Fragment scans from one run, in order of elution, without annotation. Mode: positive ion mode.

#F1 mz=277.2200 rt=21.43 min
203.073 | 1000
259.188 | 910
165.070 | 294
135.056 | 267
161.102 | 210
149.065 | 208
151.030 | 186
111.106 | 172
193.135 | 168
175.064 | 167
137.117 | 163
146.075 | 117
163.047 | 87
179.145 | 81
219.171 | 80
221.039 | 78
132.099 | 71
189.072 | 69

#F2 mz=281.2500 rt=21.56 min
263.275 | 1000
235.263 | 500
264.264 | 376
245.233 | 206
207.172 | 129
246.209 | 127
165.135 | 112
197.151 | 104
151.149 | 102
137.126 | 93
179.202 | 85
183.147 | 75
211.151 | 75
123.129 | 74
169.142 | 72
225.213 | 61
155.111 | 49
109.121 | 47

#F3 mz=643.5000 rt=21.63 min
643.500 | 1000
531.375 | 341
445.315 | 106
557.440 | 70
309.278 | 50
489.378 | 34
475.313 | 24
133.085 | 16
377.252 | 13
501.377 | 10
378.259 | 9
570.447 | 7

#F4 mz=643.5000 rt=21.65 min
531.415 | 1000
557.502 | 183
445.335 | 143
309.286 | 51
634.782 | 51
378.246 | 49
501.401 | 44
489.493 | 42
475.373 | 42
625.503 | 32
613.704 | 24
532.384 | 22

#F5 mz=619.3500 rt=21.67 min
309.278 | 1000
581.379 | 455
133.086 | 228
619.352 | 144
122.054 | 117
227.200 | 112
171.138 | 104
583.385 | 102
216.123 | 101
367.258 | 100
166.159 | 92
177.112 | 62
155.070 | 50
99.044 | 43
123.117 | 43
298.201 | 42
405.233 | 39
111.044 | 35

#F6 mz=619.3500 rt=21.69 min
581.459 | 1000
309.311 | 417
610.961 | 343
583.414 | 229
601.498 | 43
507.477 | 28
506.518 | 26
227.184 | 23

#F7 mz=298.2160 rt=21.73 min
280.252 | 1000
262.119 | 208
281.315 | 165
253.149 | 142
270.299 | 72
109.098 | 63
239.265 | 53
98.114 | 50
247.262 | 46
267.241 | 42
178.168 | 34
256.268 | 31
240.273 | 31
135.166 | 30
210.267 | 29
125.101 | 28
252.291 | 27
244.280 | 27

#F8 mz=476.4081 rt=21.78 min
364.305 | 1000
459.325 | 201
458.409 | 180
365.287 | 98
420.314 | 94
321.327 | 67
209.118 | 53
363.314 | 51
441.377 | 35
433.386 | 34
235.136 | 26
402.300 | 25
444.497 | 22
419.382 | 22
308.272 | 21
333.226 | 21
415.319 | 21

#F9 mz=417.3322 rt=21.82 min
354.346 | 1000
399.340 | 177
361.207 | 121
336.417 | 115
400.265 | 28
357.297 | 25
381.323 | 21

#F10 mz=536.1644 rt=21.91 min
299.061 | 1000
281.050 | 603
149.045 | 537
415.036 | 387
344.976 | 249
167.055 | 154
359.028 | 153
184.073 | 145
221.084 | 109
223.063 | 102
341.017 | 88
239.094 | 69
326.965 | 62
104.107 | 60
225.043 | 45
147.065 | 33
355.069 | 26

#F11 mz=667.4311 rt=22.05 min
618.238 | 1000
609.593 | 880
649.474 | 853
650.265 | 341
607.461 | 316
632.635 | 179
552.680 | 166
631.958 | 153
659.030 | 129
591.616 | 122
593.517 | 115
184.086 | 106
622.680 | 101
635.588 | 95
521.405 | 93
537.357 | 91
563.602 | 89
639.399 | 88

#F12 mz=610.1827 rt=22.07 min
285.009 | 1000
355.069 | 846
221.084 | 491
299.061 | 453
149.044 | 450
239.094 | 306
281.050 | 270
400.983 | 259
418.994 | 171
344.975 | 138
167.055 | 128
266.998 | 125
225.042 | 79
415.035 | 66
359.027 | 35
268.977 | 33
326.964 | 32
339.037 | 29

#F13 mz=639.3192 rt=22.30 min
611.406 | 1000
583.354 | 285
369.274 | 120
621.503 | 55
433.188 | 40
612.261 | 24
527.276 | 21

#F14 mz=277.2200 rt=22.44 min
175.123 | 1000
259.249 | 354
163.113 | 206
146.136 | 151
111.127 | 138
165.115 | 134
151.086 | 113
149.057 | 101
135.063 | 90
203.157 | 71
221.258 | 63
137.148 | 56
69.060 | 56
123.154 | 40
193.218 | 34
161.130 | 31
147.153 | 30
260.180 | 29

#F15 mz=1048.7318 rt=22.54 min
1031.832 | 1000
309.326 | 654
441.359 | 99
353.329 | 87
335.313 | 46
485.462 | 39
987.845 | 38
397.348 | 31
723.535 | 31
529.415 | 29
1030.552 | 21

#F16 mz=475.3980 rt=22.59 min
363.346 | 1000
321.335 | 255
460.455 | 177
419.299 | 137
403.424 | 95
457.502 | 70
209.157 | 44
364.406 | 32
402.412 | 23

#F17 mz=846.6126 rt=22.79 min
829.707 | 1000
283.266 | 630
661.750 | 110
828.784 | 63
415.396 | 55
547.491 | 32
327.393 | 29
741.670 | 25
785.699 | 23

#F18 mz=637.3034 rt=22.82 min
581.241 | 1000
525.180 | 405
393.086 | 158
637.304 | 139
337.023 | 69
469.117 | 46

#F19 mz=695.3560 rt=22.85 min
639.373 | 1000
677.558 | 854
678.547 | 666
597.665 | 330
580.749 | 243
635.463 | 206
637.586 | 200
660.506 | 168
621.506 | 147
633.686 | 141
649.201 | 125
307.344 | 114
676.642 | 113
309.276 | 101
687.061 | 98
627.344 | 85
415.192 | 84
184.078 | 83

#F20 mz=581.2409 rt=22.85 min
581.243 | 1000
525.181 | 960
393.086 | 554
337.024 | 352
469.118 | 247
526.185 | 207
239.047 | 82
147.117 | 80
394.090 | 67
470.122 | 44
295.110 | 38
338.027 | 31
189.164 | 22

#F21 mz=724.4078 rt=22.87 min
706.600 | 1000
707.535 | 642
625.528 | 230
705.701 | 210
714.965 | 177
626.549 | 168
690.580 | 159
689.543 | 158
664.411 | 155
692.672 | 142
271.024 | 123
666.700 | 121
715.811 | 111
661.607 | 111
637.566 | 109
675.510 | 106
638.501 | 106
407.155 | 100

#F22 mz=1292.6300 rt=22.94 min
974.846 | 1000
1233.073 | 104
1035.590 | 50
345.278 | 41
581.249 | 37
303.259 | 33
1123.523 | 26
1206.026 | 24
568.445 | 23
1276.195 | 21
1124.727 | 21

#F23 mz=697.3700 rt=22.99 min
581.241 | 1000
525.178 | 261
637.303 | 212
659.284 | 133
393.086 | 72
582.247 | 52
376.257 | 41
93.971 | 30
184.073 | 28
614.562 | 28
625.268 | 26
159.888 | 26
608.127 | 26
510.727 | 24
369.280 | 23
421.470 | 23
91.902 | 20

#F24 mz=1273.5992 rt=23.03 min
637.349 | 1000
581.289 | 452
525.230 | 125
469.125 | 29
638.360 | 25

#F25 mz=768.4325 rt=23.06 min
751.598 | 1000
627.646 | 985
750.614 | 727
184.014 | 435
733.713 | 420
719.472 | 359
485.406 | 294
650.583 | 254
736.582 | 206
709.883 | 199
637.496 | 198
708.583 | 184
710.658 | 183
668.091 | 165
759.526 | 163
659.458 | 152
660.615 | 146
585.675 | 146

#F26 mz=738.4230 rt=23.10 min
721.624 | 1000
637.463 | 937
720.661 | 743
283.351 | 631
284.217 | 454
307.324 | 338
719.955 | 284
640.649 | 178
706.670 | 176
680.762 | 161
564.414 | 131
708.500 | 130
664.434 | 119
703.553 | 118
553.513 | 116
659.568 | 112
558.857 | 107
674.331 | 102

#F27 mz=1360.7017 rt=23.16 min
1344.217 | 1000
1043.065 | 992
859.768 | 500
1254.577 | 333
827.510 | 297
978.775 | 296
349.264 | 256
723.543 | 217
493.586 | 216
1086.951 | 211
1272.131 | 208
1078.755 | 198
1176.114 | 173
427.272 | 169
739.960 | 163
661.761 | 160
1076.068 | 125
627.547 | 111

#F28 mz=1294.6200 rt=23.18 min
975.371 | 1000
976.524 | 825
1224.505 | 129
1138.863 | 49

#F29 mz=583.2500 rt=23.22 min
526.183 | 1000
394.089 | 604
337.023 | 565
583.248 | 527
527.186 | 486
393.085 | 477
338.026 | 453
470.121 | 324
395.091 | 208
525.180 | 153
147.117 | 150
339.028 | 148
471.123 | 129
239.046 | 122
469.117 | 111
148.120 | 89
240.050 | 84
296.112 | 46

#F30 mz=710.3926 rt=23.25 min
693.591 | 1000
283.311 | 313
637.414 | 130
692.758 | 72
622.450 | 27
675.544 | 25
694.463 | 21

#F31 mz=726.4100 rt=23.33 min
637.369 | 1000
627.710 | 489
708.570 | 307
628.642 | 281
699.406 | 274
709.589 | 269
666.667 | 161
707.673 | 149
696.544 | 135
667.633 | 135
638.409 | 124
663.616 | 119
639.592 | 114
659.527 | 97
668.689 | 91
620.364 | 82
695.782 | 82
591.925 | 78

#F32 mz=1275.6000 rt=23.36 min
638.386 | 1000
639.416 | 546
637.389 | 531
582.379 | 308
581.487 | 281
583.310 | 280
525.227 | 157
526.351 | 115
527.377 | 74
469.237 | 57
1258.783 | 49
470.311 | 40
413.098 | 24
1187.396 | 22

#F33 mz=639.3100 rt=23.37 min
583.248 | 1000
527.185 | 313
582.245 | 228
639.311 | 169
526.183 | 139
394.089 | 73
395.091 | 63
393.085 | 47
337.023 | 30
338.026 | 28
471.124 | 27
339.028 | 23
525.178 | 21

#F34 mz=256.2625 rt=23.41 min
238.202 | 1000
239.134 | 510
196.175 | 215
88.123 | 180
102.142 | 146
116.099 | 112
210.228 | 85
130.091 | 76
200.225 | 67
100.124 | 64
195.228 | 51
186.162 | 50
197.199 | 48
221.224 | 42
172.186 | 42
153.196 | 39
125.149 | 37
123.157 | 36

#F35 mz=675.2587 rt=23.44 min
184.092 | 1000
657.647 | 926
656.578 | 739
658.687 | 608
639.694 | 465
577.695 | 376
615.614 | 352
617.756 | 335
631.892 | 269
616.633 | 250
600.546 | 221
659.673 | 215
309.323 | 188
599.509 | 185
666.391 | 184
670.025 | 170
643.393 | 155
562.581 | 150

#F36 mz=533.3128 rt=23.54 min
420.370 | 1000
515.507 | 594
421.366 | 480
419.432 | 318
514.677 | 200
377.361 | 188
516.454 | 177
378.421 | 153
475.548 | 141
473.411 | 133
524.833 | 127
497.705 | 93
379.462 | 87
460.511 | 86
461.498 | 80
477.446 | 72
518.533 | 70
459.444 | 64

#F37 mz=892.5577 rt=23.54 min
581.240 | 1000
525.181 | 358
184.072 | 277
256.263 | 256
393.084 | 246
337.023 | 182
207.999 | 96
469.115 | 88
429.897 | 66
133.085 | 64
505.030 | 63
178.018 | 62
115.075 | 62
374.935 | 61
375.689 | 60
239.049 | 58
821.681 | 58
873.509 | 56

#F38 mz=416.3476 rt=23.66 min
297.315 | 1000
399.316 | 697
398.375 | 493
381.294 | 246
172.111 | 179
283.260 | 100
397.412 | 99
353.403 | 92
339.325 | 88
371.321 | 79
380.320 | 49
388.390 | 47
335.401 | 47
360.205 | 46
280.932 | 42
298.341 | 42
372.358 | 40
347.257 | 37

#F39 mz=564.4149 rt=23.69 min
480.422 | 1000
508.432 | 429
546.513 | 47
481.322 | 45
547.396 | 31
424.401 | 25

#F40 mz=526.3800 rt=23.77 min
470.120 | 1000
184.073 | 402
469.116 | 199
239.046 | 194
104.107 | 175
240.049 | 156
185.077 | 137
186.077 | 90
414.057 | 78
105.110 | 52
508.367 | 39
337.023 | 37
413.054 | 32
227.046 | 32
141.069 | 31
284.113 | 29
394.088 | 26
338.027 | 23

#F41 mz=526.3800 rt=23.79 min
508.439 | 1000
507.467 | 370
470.206 | 243
184.036 | 176
185.020 | 86
509.453 | 57
469.190 | 57
186.038 | 46
506.468 | 33

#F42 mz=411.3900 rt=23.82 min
393.346 | 1000
394.302 | 219
355.316 | 217
351.272 | 182
369.095 | 172
375.383 | 144
365.378 | 127
339.370 | 113
379.407 | 104
392.458 | 94
299.231 | 77
323.341 | 70
353.278 | 57
352.430 | 54
354.419 | 49
337.255 | 44
221.260 | 44
309.267 | 43

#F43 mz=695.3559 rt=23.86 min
677.609 | 1000
678.598 | 959
687.075 | 825
635.573 | 593
676.721 | 422
455.284 | 355
636.453 | 348
597.651 | 341
639.442 | 327
571.539 | 304
637.526 | 275
594.602 | 271
619.562 | 234
649.497 | 233
580.583 | 220
660.528 | 213
621.521 | 204
184.085 | 196

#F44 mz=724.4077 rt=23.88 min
706.611 | 1000
707.603 | 566
689.475 | 241
705.654 | 229
625.623 | 191
661.519 | 167
688.328 | 122
546.493 | 120
692.628 | 118
690.544 | 112
626.669 | 105
666.575 | 102
702.905 | 100
611.275 | 88
665.643 | 82
675.360 | 79
539.438 | 78
364.417 | 77

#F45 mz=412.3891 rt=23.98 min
395.353 | 1000
367.266 | 448
357.293 | 350
377.351 | 216
269.129 | 215
273.201 | 184
396.404 | 178
255.244 | 156
287.238 | 153
355.372 | 146
231.214 | 143
354.332 | 125
301.175 | 121
239.249 | 89
291.159 | 89
313.311 | 87
271.230 | 79
129.104 | 70

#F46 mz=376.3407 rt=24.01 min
131.035 | 1000
113.014 | 358
358.294 | 179
83.105 | 122
359.225 | 87
97.073 | 56
95.100 | 49
302.200 | 49
111.108 | 47
293.194 | 44
275.313 | 44
255.284 | 41
191.229 | 38
123.074 | 34
341.301 | 34
125.052 | 33
357.404 | 30
254.225 | 29

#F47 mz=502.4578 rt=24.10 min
390.360 | 1000
363.318 | 437
389.371 | 90
140.087 | 75
485.395 | 53
391.085 | 50
251.217 | 41
484.412 | 20

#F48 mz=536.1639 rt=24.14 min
299.061 | 1000
281.050 | 645
149.045 | 625
344.975 | 325
167.055 | 182
415.035 | 171
359.027 | 142
221.084 | 112
223.063 | 88
341.016 | 78
225.042 | 73
326.965 | 72
239.094 | 68
133.085 | 45
147.065 | 36
355.069 | 29
283.030 | 20

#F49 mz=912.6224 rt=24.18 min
895.695 | 1000
538.151 | 907
309.263 | 368
227.139 | 356
894.800 | 240
539.175 | 165
825.702 | 133
556.175 | 121
340.108 | 89
896.464 | 50
852.730 | 49
880.564 | 42
557.254 | 41
871.778 | 40
851.443 | 37
546.370 | 33
487.492 | 32
800.771 | 31

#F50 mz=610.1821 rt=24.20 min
355.069 | 1000
285.009 | 272
221.084 | 243
299.061 | 203
149.044 | 160
239.094 | 154
281.050 | 123
400.984 | 110
415.035 | 94
418.994 | 69
167.055 | 48
344.976 | 47
266.998 | 36
292.201 | 29
225.042 | 26
489.054 | 22

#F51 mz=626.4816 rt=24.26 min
609.574 | 1000
283.267 | 331
514.479 | 130
608.748 | 85
283.954 | 25
415.363 | 22

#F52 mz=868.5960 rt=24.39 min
227.197 | 1000
851.674 | 527
309.269 | 148
683.807 | 99
850.754 | 81
781.556 | 52
605.684 | 40
487.381 | 40
431.384 | 37
661.804 | 33
783.675 | 30
542.364 | 28
807.735 | 26
207.945 | 21
303.245 | 20
531.523 | 20

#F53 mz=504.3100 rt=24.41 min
391.386 | 1000
443.321 | 632
461.331 | 532
364.364 | 430
390.407 | 383
392.383 | 178
363.351 | 161
486.380 | 125
365.341 | 59
140.096 | 59
251.187 | 32
377.214 | 30
141.154 | 28
389.404 | 24
252.188 | 21

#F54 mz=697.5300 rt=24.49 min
310.281 | 1000
309.278 | 887
133.085 | 161
577.518 | 114
599.499 | 106
177.111 | 46
134.089 | 33
120.965 | 25

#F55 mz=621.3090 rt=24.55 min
621.309 | 1000
565.247 | 122
433.153 | 15
566.252 | 10
509.185 | 6

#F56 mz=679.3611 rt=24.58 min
184.073 | 1000
309.278 | 338
185.077 | 133
133.086 | 65
491.334 | 47
505.347 | 45
423.197 | 33
125.000 | 22
565.233 | 21

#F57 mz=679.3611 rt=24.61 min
309.252 | 1000
184.014 | 878
661.503 | 834
662.507 | 646
621.443 | 325
660.563 | 250
505.479 | 162
491.532 | 139
423.306 | 125
185.079 | 78
619.568 | 77
635.633 | 76
620.557 | 76
623.508 | 69
335.279 | 69
397.349 | 66
591.501 | 65
309.991 | 65

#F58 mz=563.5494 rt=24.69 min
282.300 | 1000
545.400 | 108
546.443 | 43
265.241 | 35
505.524 | 34
295.175 | 26
503.458 | 24

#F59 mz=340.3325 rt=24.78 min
267.300 | 1000
312.367 | 585
322.351 | 498
298.351 | 365
280.327 | 361
323.292 | 81
294.253 | 78
266.287 | 48
276.303 | 35
295.367 | 34
256.316 | 31
268.330 | 28
284.324 | 27
308.339 | 21

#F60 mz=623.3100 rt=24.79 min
623.315 | 1000
567.254 | 146
566.250 | 86
434.156 | 14
565.247 | 10
435.159 | 9

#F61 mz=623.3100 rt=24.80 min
567.292 | 1000
566.310 | 884
565.330 | 138
567.957 | 48
605.586 | 31
416.236 | 22

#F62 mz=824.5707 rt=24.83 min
227.156 | 1000
807.618 | 433
171.109 | 173
806.655 | 70
309.309 | 65
765.547 | 48
487.380 | 40
431.335 | 39
824.573 | 39
639.586 | 26
199.114 | 22

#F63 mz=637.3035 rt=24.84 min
581.241 | 1000
525.180 | 388
393.085 | 150
637.304 | 134
337.023 | 62
469.117 | 44

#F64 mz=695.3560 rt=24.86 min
184.073 | 1000
457.193 | 382
283.263 | 355
622.323 | 280
123.116 | 201
309.279 | 183
621.398 | 169
506.350 | 156
162.042 | 151
289.971 | 135
575.513 | 130
438.193 | 127
202.108 | 127
256.126 | 124
691.478 | 123
606.391 | 120
361.168 | 114
149.155 | 114

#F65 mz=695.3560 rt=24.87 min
677.624 | 1000
678.658 | 305
635.343 | 274
676.715 | 271
622.493 | 234
597.677 | 198
621.503 | 184
639.481 | 173
636.515 | 169
637.560 | 168
659.613 | 117
325.262 | 113
572.497 | 106
457.263 | 93
506.585 | 89
593.611 | 86
581.189 | 83
583.487 | 81

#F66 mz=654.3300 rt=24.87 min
310.281 | 1000
309.278 | 682
311.284 | 618
542.440 | 315
486.426 | 234
389.288 | 180
140.143 | 175
283.263 | 172
501.412 | 154
582.520 | 133
133.086 | 124
485.383 | 56
515.429 | 53
460.413 | 52
598.234 | 50
227.200 | 48
639.535 | 46
95.085 | 44

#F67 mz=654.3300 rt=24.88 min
637.505 | 1000
636.627 | 746
542.505 | 215
310.288 | 179
309.296 | 137
311.277 | 82
501.456 | 58
635.612 | 53
486.484 | 52
515.604 | 46
638.131 | 43
598.360 | 36
596.609 | 36
597.540 | 33
389.370 | 31
582.619 | 29
283.282 | 27
500.575 | 24

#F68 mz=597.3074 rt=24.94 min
579.531 | 1000
541.291 | 351
537.480 | 293
580.534 | 220
578.542 | 213
341.279 | 200
539.487 | 185
538.466 | 171
561.307 | 141
536.616 | 139
521.458 | 134
523.405 | 130
509.357 | 109
340.257 | 109
465.425 | 99
503.363 | 86
540.388 | 81
565.534 | 79

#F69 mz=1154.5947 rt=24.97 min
1136.795 | 1000
1067.817 | 870
1137.792 | 692
1107.953 | 455
1125.637 | 384
875.642 | 378
738.687 | 377
1118.662 | 377
1084.078 | 360
741.662 | 316
1069.703 | 295
805.871 | 294
747.723 | 278
999.402 | 272
884.668 | 270
324.222 | 257
968.934 | 249
824.808 | 239

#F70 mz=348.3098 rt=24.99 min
330.277 | 1000
151.103 | 874
331.200 | 844
152.057 | 541
320.296 | 231
286.262 | 220
313.138 | 211
133.111 | 179
134.149 | 178
285.268 | 155
89.003 | 144
288.275 | 139
312.355 | 121
222.224 | 98
166.141 | 97
303.195 | 81
290.338 | 78
291.341 | 67

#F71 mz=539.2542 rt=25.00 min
159.080 | 1000
107.049 | 396
175.015 | 220
284.266 | 219
283.263 | 155
231.078 | 127
131.085 | 114
184.073 | 51
131.049 | 37
133.064 | 37
117.070 | 34
145.065 | 33
253.122 | 27
121.065 | 27
147.080 | 26
144.057 | 22
301.058 | 21
418.035 | 20

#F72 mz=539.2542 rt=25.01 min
483.225 | 1000
521.509 | 798
522.372 | 775
159.003 | 406
231.033 | 303
253.076 | 153
520.573 | 153
174.980 | 146
283.213 | 142
506.051 | 131
284.255 | 76
131.087 | 40
184.089 | 38
379.387 | 38
287.077 | 34
282.057 | 27
479.408 | 27
484.132 | 25

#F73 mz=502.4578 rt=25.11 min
390.377 | 1000
363.324 | 476
485.358 | 212
484.335 | 95
389.413 | 91
140.129 | 63
251.197 | 40
391.265 | 38
467.392 | 22
277.271 | 20

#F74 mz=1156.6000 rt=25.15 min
1138.969 | 1000
1139.804 | 954
990.856 | 926
1098.882 | 801
807.511 | 660
979.703 | 612
1009.484 | 570
1120.831 | 479
878.125 | 370
982.698 | 369
1128.577 | 358
748.842 | 354
858.680 | 347
1097.477 | 320
798.362 | 308
1050.850 | 260
1036.698 | 253
1072.018 | 248

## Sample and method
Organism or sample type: Homo sapiens
Acquired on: LTQ Orbitrap Velos
Study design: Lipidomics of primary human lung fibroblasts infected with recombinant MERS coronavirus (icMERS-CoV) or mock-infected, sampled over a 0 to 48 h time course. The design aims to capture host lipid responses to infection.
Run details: material: primary lung fibroblasts; treatment: icMERS-CoV infection; time: 48 h; method: lipidomics LC-MS/MS, HSST3 column, positive mode
Data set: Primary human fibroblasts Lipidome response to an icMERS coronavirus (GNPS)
